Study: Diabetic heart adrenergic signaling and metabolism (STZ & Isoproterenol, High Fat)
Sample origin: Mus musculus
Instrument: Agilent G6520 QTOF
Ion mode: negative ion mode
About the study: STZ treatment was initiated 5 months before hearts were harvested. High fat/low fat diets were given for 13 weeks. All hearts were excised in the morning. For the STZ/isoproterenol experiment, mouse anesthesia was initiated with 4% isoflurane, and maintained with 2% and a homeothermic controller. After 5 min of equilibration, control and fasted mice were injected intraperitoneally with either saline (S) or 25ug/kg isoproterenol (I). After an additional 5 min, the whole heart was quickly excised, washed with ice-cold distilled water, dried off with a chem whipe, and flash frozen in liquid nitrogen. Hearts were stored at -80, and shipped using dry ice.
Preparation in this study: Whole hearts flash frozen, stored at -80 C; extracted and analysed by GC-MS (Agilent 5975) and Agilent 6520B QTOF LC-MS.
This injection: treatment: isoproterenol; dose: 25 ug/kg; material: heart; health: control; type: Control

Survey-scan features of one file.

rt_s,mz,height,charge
1682,211.072,1.1e3,-
1683,367.231,2.1e3,-
1683,579.121,1.1e3,-
1684,623.329,2.1e3,1
1685,776.528,3.2e3,-
1685,773.128,3.0e3,1
1685,649.342,9.6e2,1
1685,858.497,8.5e2,-
1686,575.100,1.1e3,-
1686,330.964,8.2e2,-
1687,465.286,8.9e2,-
1687,433.277,8.4e2,-
1688,539.124,1.2e3,-
1688,679.129,9.6e2,-
1688,743.513,8.4e2,-
1689,856.484,3.8e3,-
1689,971.474,1.3e3,1
1689,838.510,9.8e2,-
1689,590.151,8.0e2,-
1690,774.133,1.8e3,-
1690,897.564,1.1e3,-
1690,938.979,8.9e2,-
1690,793.533,8.6e2,-
1691,553.179,1.1e3,-
1691,369.227,1.0e3,-
1692,391.273,2.6e3,-
1692,589.151,1.8e3,-
1692,794.529,1.0e3,-
1692,293.166,8.5e2,-
1692,260.909,7.8e2,-
1693,591.149,1.1e3,1
1693,780.476,9.3e2,-
1693,802.520,8.6e2,-
1694,742.515,1.3e3,-
1695,679.136,8.5e2,1
1696,325.016,8.1e2,-
1697,793.527,9.1e2,-
1697,146.020,8.7e2,-
1698,1188.713,1.1e3,-
1699,777.522,1.4e3,-
1699,791.533,1.2e3,-
1699,681.135,1.1e3,1
1699,463.131,7.8e2,-
1700,463.126,9.5e2,1
1701,211.068,1.3e3,-
1701,925.492,7.7e2,-
1702,858.488,8.8e2,-
1703,846.478,9.3e2,-
1703,443.224,7.8e2,-
1704,923.480,2.7e3,-
1704,640.194,1.1e3,-
1704,820.537,9.2e2,-
1704,380.962,8.4e2,-
1705,1185.698,3.1e3,-
1705,592.342,1.2e3,2
1705,832.251,7.9e2,-
1708,924.484,1.7e3,-
1708,804.526,8.9e2,-
1708,780.472,8.9e2,-
1710,872.516,8.5e2,-
1712,367.229,2.5e3,-
1712,1187.710,1.9e3,-
1712,699.450,1.3e3,-
1713,461.240,1.7e3,-
1713,247.032,1.1e3,-
1713,846.486,8.7e2,-
1713,445.218,8.4e2,-
1714,750.516,1.7e3,-
1714,316.870,8.1e2,-
1714,789.964,8.0e2,-
1715,924.493,9.4e2,-
1716,1186.702,2.1e3,-
1717,804.534,9.2e2,-
1717,907.231,8.2e2,-
1718,697.151,3.1e3,-
1718,846.473,1.1e3,1
1719,802.528,1.2e3,-
1719,325.020,1.1e3,-
1719,593.345,8.6e2,-
1719,789.964,8.0e2,-
1721,791.536,1.3e3,-
1721,262.993,1.1e3,-
1721,1121.985,8.1e2,-
1723,698.152,1.5e3,1
1724,332.257,1.4e3,-
1726,819.543,1.2e3,-
1726,173.948,7.9e2,-
1727,659.176,3.8e3,1
1727,777.508,1.2e3,-
1727,866.550,1.1e3,-
1728,289.046,1.2e3,-
1728,336.886,9.6e2,-
1728,210.921,8.6e2,-
1729,709.203,1.8e3,1
1729,256.225,1.5e3,-
1730,521.086,8.5e2,-
1731,280.226,9.3e2,-
1732,673.231,1.4e3,1
1732,644.483,8.6e2,-
1732,862.788,8.1e2,-
1733,247.036,1.1e3,-
1733,780.472,9.2e2,1
1733,248.964,9.1e2,-
1734,846.477,1.2e3,-
1734,853.248,9.6e2,1
1734,171.126,7.7e2,-
1736,275.094,9.3e2,-
1736,847.470,8.2e2,-
1737,430.957,7.7e2,-
1738,265.135,8.8e2,-
1739,465.109,1.5e3,-
1740,820.441,1.2e3,-
1742,872.524,1.1e3,-
1743,819.546,1.2e3,-
1743,846.474,1.2e3,-
1743,259.908,9.2e2,-
1743,890.528,7.9e2,-
1744,820.540,1.6e3,-
1745,325.018,8.7e2,-
1746,380.959,1.0e3,-
1748,791.533,1.6e3,-
1748,793.534,1.2e3,-
1748,777.511,1.1e3,-
1749,802.525,1.2e3,-
1749,821.440,8.2e2,-
1749,275.095,8.0e2,-
1751,592.844,8.2e2,-
1751,766.513,7.7e2,-
1753,521.092,8.1e2,-
1754,327.219,1.6e3,-
1757,812.500,8.2e2,-
1758,991.922,8.1e2,-
1759,872.522,1.0e3,-
1760,804.524,9.7e2,-
1760,259.909,8.6e2,-
1760,777.443,8.1e2,-
1760,789.960,7.9e2,-
1762,275.097,8.8e2,-
1763,750.513,1.6e3,-
1763,644.484,1.2e3,-
1763,280.223,1.1e3,-
1763,821.545,1.1e3,-
1763,391.274,9.4e2,-
1764,329.274,2.4e3,-
1764,265.138,7.8e2,-
1765,636.195,8.6e2,-
1766,248.961,1.1e3,-
1766,442.118,1.1e3,-
1766,856.491,8.5e2,-
1767,820.440,1.3e3,-
1767,247.034,9.6e2,-
1767,282.238,7.7e2,-
1769,768.517,9.9e2,-
1770,262.994,8.0e2,-
1771,865.549,3.3e3,-
1771,784.463,1.4e3,-
1771,389.293,1.3e3,1
1771,802.527,1.2e3,-
1771,938.969,1.0e3,-
1771,637.188,9.9e2,-
1775,820.517,2.0e3,-
1775,766.510,8.5e2,-
1776,769.463,1.1e3,-
1776,330.277,8.4e2,-
1776,822.438,8.3e2,-
1778,832.553,3.8e3,-
1778,833.256,1.1e3,-
1779,257.913,1.2e3,-
1780,805.485,9.0e2,-
1780,336.884,8.1e2,-
1782,327.221,1.5e3,-
1782,912.538,9.2e2,-
1782,407.141,9.1e2,-
1785,227.191,1.1e3,-
1785,430.957,9.9e2,-
1786,804.516,8.4e2,-
1787,846.483,1.6e3,-
1787,112.045,8.6e2,-
1789,995.979,1.5e3,-
1792,780.469,1.3e3,-
1792,769.475,1.1e3,-
1793,813.505,7.8e2,-
1794,248.961,1.3e3,-
1795,844.520,1.2e3,-
1796,890.536,1.7e3,-
1800,644.483,9.0e2,1
1803,761.470,8.9e2,-
1803,208.061,8.9e2,-
1804,791.525,2.2e3,-
1804,331.253,1.7e3,-
1804,636.187,8.4e2,-
1805,603.939,1.4e3,-
1805,275.094,8.3e2,-
1805,817.553,8.2e2,-
1806,838.518,1.2e3,-
1806,766.501,7.9e2,-
1806,262.993,7.7e2,-
1809,779.462,2.7e3,-
1810,211.070,1.5e3,-
1810,592.342,1.0e3,2
1811,336.884,9.5e2,-
1811,257.913,9.5e2,-
1813,844.526,1.6e3,-
1813,846.490,1.6e3,-
1814,519.091,1.1e3,-
1814,247.033,8.5e2,-
1815,769.483,1.0e3,-
1816,822.529,8.7e2,-
1816,325.020,7.7e2,-
1817,833.555,2.1e3,-
1818,889.223,7.8e2,-
1819,146.020,9.7e2,-
1819,853.246,7.8e2,-
1820,780.469,1.3e3,-
1820,847.497,8.1e2,-
1820,828.515,7.8e2,-
1821,116.955,1.3e3,-
1822,289.046,1.1e3,-
1822,391.271,9.2e2,-
1822,177.032,8.3e2,-
1823,112.045,9.4e2,-
1823,284.255,8.5e2,-
1824,872.534,1.5e3,-
1825,331.254,1.5e3,-
1826,465.112,1.3e3,1
1826,769.494,1.1e3,-
1826,670.509,9.9e2,-
1828,846.508,1.7e3,-
1828,777.485,9.5e2,-
1828,835.515,9.2e2,-
1829,280.224,1.2e3,-
1830,901.541,1.3e3,-
1830,232.911,9.3e2,-
1830,275.096,9.1e2,-
1832,801.448,8.3e2,-
1836,769.491,1.5e3,-
1839,802.520,1.1e3,-
1839,259.909,1.0e3,-
1840,247.032,1.1e3,-
1840,805.479,8.5e2,-
1841,845.529,1.4e3,-
1841,834.524,1.4e3,-
1841,817.565,1.1e3,-
1841,825.517,8.7e2,-
1841,208.059,8.7e2,-
1841,479.159,8.2e2,1
1842,656.551,9.8e2,-
1842,847.538,9.2e2,-
1844,777.504,1.1e3,-
1844,847.526,1.1e3,-
1845,208.062,9.0e2,-
1845,863.536,8.2e2,-
1847,198.943,9.4e2,-
1848,120.031,9.7e2,-
1848,227.190,8.7e2,-
1850,780.477,1.1e3,-
1850,670.517,8.8e2,-
1850,723.483,8.5e2,-
1851,814.512,1.1e3,-
1852,745.485,8.6e2,-
1853,422.212,8.3e2,-
1853,825.516,8.0e2,-
1854,211.069,1.7e3,-
1855,959.943,1.5e3,-
1855,136.929,9.0e2,-
1856,407.141,1.1e3,-
1856,875.537,1.0e3,-
1856,325.018,9.9e2,-
1856,316.867,7.9e2,-
1857,801.454,7.9e2,-
1858,834.524,1.2e3,-
1858,233.034,8.7e2,-
1859,805.469,1.0e3,-
1860,770.503,1.5e3,-
1860,825.522,1.0e3,-
1861,872.551,1.9e3,-
1861,802.535,1.2e3,-
1861,275.094,1.0e3,-
1861,958.204,9.1e2,-
1863,849.522,2.4e3,-
1864,706.457,9.6e2,-
1865,824.518,1.6e3,-
1865,834.518,1.1e3,-
1865,780.488,9.1e2,-
1866,247.042,8.9e2,-
1868,728.503,9.7e2,-
1869,777.504,9.5e2,-
1870,758.543,2.8e3,-
1870,656.552,1.2e3,-
1870,733.518,9.2e2,-
1870,755.460,8.4e2,-
1871,850.523,1.0e3,-
1872,257.913,1.0e3,-
1873,732.506,1.6e3,-
1873,233.034,1.1e3,-
1874,793.543,2.8e3,-
1874,914.555,9.3e2,-
1875,769.508,2.0e3,-
1877,668.553,8.6e2,-
1877,177.032,8.0e2,-
1878,391.273,7.9e2,1
1879,770.509,1.9e3,-
1879,726.517,1.1e3,-
1880,819.561,3.4e3,-
1880,673.458,3.0e3,-
1881,913.552,1.7e3,-
1881,647.444,9.0e2,-
1882,422.212,7.7e2,-
1884,805.462,1.1e3,-
1884,733.506,8.1e2,-
1886,862.526,8.3e2,-
1887,674.462,1.5e3,-
1888,233.033,9.2e2,-
1889,714.488,8.1e2,-
1890,700.482,2.2e3,-
1890,759.543,1.5e3,-
1890,823.544,8.4e2,-
1891,796.523,3.7e3,-
1891,739.486,3.6e3,-
1893,112.045,1.1e3,-
1894,728.510,9.7e2,-
1894,779.488,8.2e2,-
1894,991.923,7.9e2,-
1895,732.511,1.8e3,-
1895,407.138,1.1e3,-
1897,763.482,1.2e3,-
1897,805.456,1.2e3,-
1897,702.485,8.8e2,1
1898,303.220,1.0e3,-
1900,289.047,1.0e3,-
1900,636.190,8.0e2,-
1901,479.159,1.1e3,-
1901,232.912,9.9e2,-
1901,809.556,9.9e2,-
1902,695.440,1.1e3,-
1903,804.451,2.0e3,-
1903,391.270,9.4e2,-
1903,802.542,8.5e2,1
1903,834.510,8.4e2,-
1904,1023.330,1.4e3,1
1904,814.516,1.1e3,-
1904,771.501,8.9e2,-
1905,1026.330,8.4e2,-
1906,465.109,1.4e3,-
1906,120.031,9.0e2,-
1907,233.034,9.0e2,-
1908,407.143,1.2e3,-
1908,675.461,9.3e2,-
1908,262.995,8.0e2,-
1909,847.548,2.1e3,-
1909,777.511,1.5e3,-
1909,744.528,1.3e3,-
1909,670.555,8.4e2,-
1910,766.505,2.5e3,1
1910,797.523,1.6e3,-
1910,675.467,1.1e3,-
1912,519.092,9.5e2,-
1912,745.493,8.1e2,-
1914,406.143,2.5e3,-
1914,841.548,8.6e2,-
1916,728.502,1.2e3,-
1916,248.961,1.1e3,-
1917,592.342,1.0e3,-
1918,232.991,8.2e2,-
1919,282.240,9.1e2,-
1919,233.034,8.9e2,-
1920,873.559,1.0e3,-
1921,831.470,9.5e2,-
1923,813.519,2.1e3,-
1924,823.535,8.7e2,-
1924,257.912,8.4e2,-
1924,885.516,8.1e2,-
1924,890.531,8.0e2,-
1925,177.033,7.7e2,-
1929,702.476,7.9e2,-
1931,727.527,8.3e2,-
1931,227.191,8.0e2,-
1932,809.559,1.1e3,-
1933,742.507,8.1e2,-
1934,327.219,1.8e3,-
1934,285.087,1.3e3,-
1936,303.219,1.1e3,-
1936,208.061,9.4e2,-
1936,171.093,7.8e2,-
1937,253.206,1.4e3,-
1939,289.046,1.1e3,-
1939,232.991,7.8e2,-
1940,791.517,1.5e3,-
1940,1121.985,9.1e2,-
1941,830.465,1.7e3,-
1946,285.085,1.1e3,-
1946,789.506,9.6e2,-
1947,716.490,9.7e2,1
1947,303.223,9.2e2,-
1948,233.035,8.7e2,-
1949,198.944,1.0e3,-
1951,702.480,1.0e3,-
1951,146.020,1.0e3,-
1951,779.516,9.6e2,-
1952,715.486,3.5e3,-
